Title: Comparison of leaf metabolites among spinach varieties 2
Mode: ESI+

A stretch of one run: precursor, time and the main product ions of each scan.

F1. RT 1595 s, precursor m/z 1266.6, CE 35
439.4: 90.1
812.1: 100.0
1035.7: 45.3

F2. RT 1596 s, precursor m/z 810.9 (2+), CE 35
666.1: 13.4
679.9: 33.3
680.5: 24.1
722.6: 10.6
736.6: 100.0
737.4: 8.7
787.9: 13.1
788.7: 10.6
793.7: 6.3
1065.5: 7.6
1066.5: 4.5
1164.5: 15.4
1165.5: 9.4
1221.5: 7.0

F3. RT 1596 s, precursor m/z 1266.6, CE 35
893.3: 53.6
1134.4: 100.0

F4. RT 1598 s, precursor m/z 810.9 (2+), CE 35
666.2: 17.6
679.9: 32.1
680.5: 23.7
722.7: 14.8
728.1: 5.0
736.6: 100.0
737.4: 8.4
788.1: 17.2
793.6: 5.3
994.5: 5.8
1065.5: 9.2
1164.5: 15.7
1165.6: 11.0
1221.5: 4.9

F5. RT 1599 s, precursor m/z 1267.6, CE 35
1094.3: 80.6
1246.3: 100.0

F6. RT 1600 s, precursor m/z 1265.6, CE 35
994.6: 100.0

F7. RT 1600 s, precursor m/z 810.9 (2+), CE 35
666.1: 16.5
679.9: 50.7
680.5: 40.9
722.6: 22.5
736.3: 100.0
737.0: 80.6
787.9: 23.6
788.5: 19.4
793.2: 10.7
794.1: 10.5
1065.5: 11.5
1164.5: 23.8
1165.5: 14.2
1221.5: 13.9

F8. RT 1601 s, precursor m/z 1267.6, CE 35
470.4: 100.0
578.4: 94.0

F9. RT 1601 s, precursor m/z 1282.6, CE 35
622.5: 100.0
1232.5: 37.4

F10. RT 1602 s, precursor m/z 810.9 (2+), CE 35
666.1: 27.7
679.9: 46.1
680.5: 35.9
722.6: 26.7
736.3: 100.0
737.0: 92.3
788.1: 29.2
793.6: 17.6
994.4: 8.0
1065.5: 11.0
1066.5: 7.8
1164.5: 28.2
1165.6: 13.6
1221.5: 12.5

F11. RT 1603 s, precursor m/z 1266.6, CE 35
619.5: 16.2
999.7: 12.0
1240.3: 100.0

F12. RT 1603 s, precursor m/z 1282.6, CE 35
974.7: 100.0
987.5: 66.8

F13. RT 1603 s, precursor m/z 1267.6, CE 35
1162.7: 100.0
1163.4: 31.4

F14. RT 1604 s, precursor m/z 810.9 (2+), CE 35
666.1: 17.9
680.1: 66.8
680.9: 6.4
722.6: 21.3
727.6: 6.7
736.3: 100.0
737.0: 70.1
788.2: 28.4
793.2: 9.8
1065.4: 10.8
1164.6: 28.0
1165.6: 12.4
1221.6: 10.7
1222.5: 6.4

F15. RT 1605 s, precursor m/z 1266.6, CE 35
997.0: 100.0

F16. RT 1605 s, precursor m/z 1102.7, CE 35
485.4: 19.5
486.3: 16.7
607.5: 8.5
647.4: 26.0
648.4: 35.7
665.3: 100.0
666.3: 83.1
891.4: 9.9
892.4: 10.9
893.4: 14.0
1043.6: 10.6
1044.5: 17.4
1083.6: 15.2
1084.6: 44.9

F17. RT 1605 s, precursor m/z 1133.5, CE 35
1001.6: 16.2
1100.5: 100.0

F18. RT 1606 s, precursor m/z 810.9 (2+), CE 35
666.0: 11.9
679.8: 28.5
680.5: 20.6
722.8: 14.1
727.7: 4.1
736.6: 100.0
737.4: 11.1
787.9: 9.3
788.5: 9.3
793.2: 6.8
1065.5: 6.8
1164.5: 16.6
1165.5: 9.7
1221.6: 7.6

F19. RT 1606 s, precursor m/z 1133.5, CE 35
957.5: 53.5
961.7: 72.1
1115.1: 100.0

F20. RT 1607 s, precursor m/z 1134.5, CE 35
701.3: 100.0

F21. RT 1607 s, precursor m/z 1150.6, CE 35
766.2: 100.0

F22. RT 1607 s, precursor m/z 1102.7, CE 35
339.2: 9.4
485.3: 19.3
486.3: 16.8
607.3: 11.2
647.3: 28.2
648.3: 20.4
665.3: 100.0
666.4: 65.8
892.5: 14.8
971.5: 8.0
1043.4: 7.7
1044.6: 17.0
1083.6: 18.3
1084.6: 33.5

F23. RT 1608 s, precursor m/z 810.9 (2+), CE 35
665.8: 8.2
666.5: 7.3
680.1: 50.3
681.1: 5.1
722.7: 12.0
727.8: 4.6
736.6: 100.0
737.5: 9.2
788.1: 21.9
793.2: 6.1
1065.6: 8.6
1164.6: 20.0
1165.6: 8.4
1221.5: 6.2

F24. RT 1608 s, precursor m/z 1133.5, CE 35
1097.4: 100.0

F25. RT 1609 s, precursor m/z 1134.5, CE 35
585.4: 72.2
792.3: 52.3
810.8: 100.0

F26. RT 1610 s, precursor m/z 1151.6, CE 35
1120.7: 100.0

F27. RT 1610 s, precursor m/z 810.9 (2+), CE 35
666.1: 12.7
679.8: 29.1
680.4: 23.6
722.4: 12.1
723.2: 5.2
736.6: 100.0
737.4: 13.5
787.8: 11.8
788.6: 10.3
793.2: 7.0
1065.5: 6.6
1164.5: 17.5
1165.6: 9.0
1221.5: 5.7

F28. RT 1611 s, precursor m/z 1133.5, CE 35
845.6: 100.0
1048.9: 53.4
1051.3: 67.8

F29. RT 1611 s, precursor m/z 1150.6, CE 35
1086.4: 100.0

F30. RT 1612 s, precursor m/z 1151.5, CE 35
810.3: 75.3
884.5: 100.0

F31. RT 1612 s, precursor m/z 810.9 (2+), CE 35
666.1: 12.9
680.2: 55.5
722.4: 7.2
723.1: 6.5
736.6: 100.0
737.5: 8.3
788.1: 18.7
793.4: 5.6
801.8: 5.0
1065.5: 8.4
1164.6: 17.2
1165.6: 8.8
1221.5: 6.6
1222.6: 4.3

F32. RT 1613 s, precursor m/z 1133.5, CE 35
531.3: 13.0
1101.1: 42.4
1114.3: 100.0

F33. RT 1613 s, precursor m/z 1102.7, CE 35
485.4: 22.2
486.4: 22.6
607.3: 6.4
647.4: 40.9
648.4: 22.1
665.3: 100.0
666.3: 77.7
891.6: 6.7
892.5: 8.5
989.4: 6.6
1043.5: 10.1
1044.5: 22.9
1083.8: 12.7
1084.6: 37.6

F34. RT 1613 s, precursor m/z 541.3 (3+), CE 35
482.4: 2.1
491.6: 12.8
498.1: 6.3
510.0: 6.9
525.8: 6.7
680.3: 5.2
736.9: 100.0

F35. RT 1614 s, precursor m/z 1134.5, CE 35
369.6: 22.6
962.4: 88.2
1087.5: 100.0
1102.6: 34.6

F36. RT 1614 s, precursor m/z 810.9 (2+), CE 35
666.0: 22.3
680.1: 93.0
722.6: 22.6
736.3: 89.9
737.1: 100.0
788.2: 31.5
793.2: 15.6
801.6: 11.1
994.5: 9.8
1065.5: 15.2
1164.6: 32.1
1165.6: 13.1
1221.5: 15.9
1222.5: 8.6

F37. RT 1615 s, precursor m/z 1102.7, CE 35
339.3: 10.8
485.4: 25.0
486.3: 16.5
607.4: 8.9
608.5: 10.7
647.3: 30.1
648.3: 23.6
665.3: 100.0
666.3: 81.0
892.4: 15.3
1043.4: 7.5
1044.5: 21.1
1083.8: 18.8
1084.6: 45.7

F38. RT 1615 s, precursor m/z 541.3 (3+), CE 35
491.6: 14.1
498.0: 7.0
509.9: 9.5
525.9: 7.6
582.8: 2.5
680.3: 6.0
736.7: 100.0
737.5: 18.6
1222.6: 2.1

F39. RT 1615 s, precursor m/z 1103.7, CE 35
486.3: 35.3
487.4: 23.2
648.4: 38.1
649.4: 22.0
665.3: 38.1
666.3: 100.0
667.4: 68.4
893.4: 25.4
894.5: 21.2
971.6: 24.9
981.5: 21.6
1057.9: 22.6
1058.7: 23.2
1085.7: 52.5

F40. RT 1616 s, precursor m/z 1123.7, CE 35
864.7: 2.4
994.7: 3.1
995.7: 7.2
1038.7: 3.8
1065.8: 38.9
1066.7: 100.0
1067.6: 2.1
1096.7: 4.0
1105.9: 8.1
1106.8: 26.4

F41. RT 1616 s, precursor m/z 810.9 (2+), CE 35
665.8: 7.8
666.5: 7.0
680.1: 48.3
722.5: 6.5
723.1: 7.0
736.7: 100.0
788.1: 14.2
793.3: 5.3
801.6: 4.2
1065.5: 6.1
1164.5: 16.2
1165.5: 9.0
1221.6: 6.1
1222.6: 4.6

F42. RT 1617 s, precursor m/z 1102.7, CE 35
339.2: 8.2
485.3: 24.5
486.3: 20.4
607.4: 8.4
608.4: 10.1
647.3: 28.2
648.4: 26.4
665.3: 100.0
666.3: 87.0
892.4: 13.2
1043.4: 7.5
1044.5: 23.4
1083.6: 12.7
1084.7: 41.2

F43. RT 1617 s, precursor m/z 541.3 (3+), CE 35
456.2: 2.1
491.5: 17.5
497.8: 2.6
498.4: 4.2
509.9: 12.9
525.7: 3.1
626.3: 2.4
680.5: 7.8
736.5: 53.0
737.1: 100.0

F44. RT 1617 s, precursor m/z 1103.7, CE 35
648.3: 28.5
665.2: 48.0
666.3: 100.0
667.4: 36.2
822.6: 24.3
893.5: 31.7
980.5: 41.7
1045.3: 21.6
1057.7: 35.8
1058.5: 40.9
1076.8: 32.5
1077.6: 20.8
1084.6: 23.5
1085.5: 22.9

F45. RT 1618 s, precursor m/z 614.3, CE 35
224.2: 13.1
399.4: 17.9
400.3: 22.1
401.3: 18.3
452.5: 29.1
467.3: 17.1
498.5: 12.6
567.2: 20.9
577.2: 9.7
581.3: 12.7
595.7: 8.5
596.6: 100.0
597.4: 15.8
605.1: 12.5

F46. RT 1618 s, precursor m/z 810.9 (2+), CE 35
666.0: 6.5
680.1: 52.4
681.0: 6.0
722.4: 10.4
727.7: 7.2
736.6: 100.0
737.5: 12.2
787.8: 14.4
788.6: 12.7
793.2: 8.8
1065.5: 6.9
1164.5: 17.9
1165.5: 9.5
1221.6: 8.4

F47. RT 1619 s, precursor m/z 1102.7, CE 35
485.4: 27.1
486.3: 19.6
607.2: 9.5
647.3: 25.5
648.3: 24.3
665.3: 100.0
666.3: 72.3
891.4: 8.2
892.4: 10.5
893.4: 7.6
1043.7: 9.0
1044.5: 15.4
1083.6: 9.7
1084.7: 42.2

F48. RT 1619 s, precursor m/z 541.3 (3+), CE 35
482.2: 2.3
491.6: 10.9
498.4: 2.5
510.0: 9.4
525.9: 5.8
680.4: 3.4
736.9: 100.0

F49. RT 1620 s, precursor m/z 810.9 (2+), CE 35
666.1: 11.8
680.1: 56.2
680.9: 5.5
722.6: 9.8
736.6: 100.0
737.4: 10.3
788.1: 14.5
793.2: 9.4
994.5: 4.8
1065.5: 8.5
1164.6: 15.7
1165.6: 7.5
1221.6: 8.5
1222.5: 5.4

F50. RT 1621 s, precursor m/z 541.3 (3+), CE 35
482.3: 4.1
491.7: 14.9
509.4: 2.2
510.1: 7.7
526.0: 2.2
583.1: 2.1
680.2: 7.0
736.9: 100.0

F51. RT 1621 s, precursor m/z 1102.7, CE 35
485.3: 18.8
486.2: 15.9
607.3: 11.0
608.3: 4.9
647.3: 25.4
648.3: 14.4
665.3: 100.0
666.3: 47.3
892.4: 7.7
971.6: 5.0
1043.4: 10.0
1044.4: 12.0
1083.6: 18.6
1084.6: 30.8

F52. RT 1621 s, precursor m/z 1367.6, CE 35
1100.9: 100.0

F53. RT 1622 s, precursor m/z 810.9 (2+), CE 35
665.8: 5.3
666.5: 5.2
680.1: 50.6
680.9: 7.7
722.7: 16.8
736.6: 100.0
737.4: 11.2
788.2: 19.5
793.4: 6.4
801.5: 5.0
1065.5: 8.1
1164.5: 13.8
1165.6: 9.0
1221.5: 7.8

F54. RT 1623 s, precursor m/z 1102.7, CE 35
485.3: 23.7
486.3: 23.2
607.4: 10.2
647.3: 35.2
648.4: 33.3
665.3: 100.0
666.3: 98.7
892.4: 13.4
893.5: 8.8
971.5: 8.8
1043.7: 11.0
1044.6: 24.9
1083.5: 15.3
1084.6: 54.0

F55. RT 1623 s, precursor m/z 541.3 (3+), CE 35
491.6: 14.5
498.2: 2.8
510.0: 10.4
525.9: 4.0
583.3: 2.8
680.2: 4.6
736.9: 100.0

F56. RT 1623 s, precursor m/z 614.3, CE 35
307.2: 9.2
308.2: 12.5
399.4: 6.1
401.4: 8.8
449.3: 31.5
451.3: 16.4
452.4: 14.8
467.3: 100.0
530.8: 14.1
567.9: 10.9
590.6: 10.8
591.6: 6.8
596.2: 11.4
597.1: 10.0

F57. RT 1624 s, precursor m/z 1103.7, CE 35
486.3: 30.3
487.4: 23.7
648.4: 18.5
649.4: 26.2
665.1: 27.8
666.4: 100.0
667.4: 65.7
691.4: 14.8
893.4: 20.9
971.5: 21.3
1020.3: 30.7
1045.5: 33.4
1058.6: 34.9
1085.7: 48.3

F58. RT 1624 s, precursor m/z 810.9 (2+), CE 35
666.1: 14.1
680.1: 56.2
680.9: 4.9
722.3: 8.2
723.2: 7.4
736.6: 100.0
737.5: 8.0
788.2: 16.6
793.2: 8.4
794.1: 4.8
1065.5: 7.0
1164.5: 16.2
1165.5: 7.9
1221.7: 7.0

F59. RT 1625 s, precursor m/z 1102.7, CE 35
485.4: 20.3
486.4: 20.6
608.3: 8.3
647.4: 24.3
648.4: 31.5
665.3: 84.7
666.3: 100.0
892.5: 12.1
893.5: 7.6
971.5: 8.2
1043.8: 11.7
1044.6: 20.6
1083.5: 8.7
1084.6: 40.8

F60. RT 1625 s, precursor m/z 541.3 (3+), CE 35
482.2: 2.3
491.5: 15.5
498.0: 4.3
509.8: 9.9
526.0: 4.4
583.1: 2.4
680.2: 4.1
736.8: 100.0
737.4: 6.8
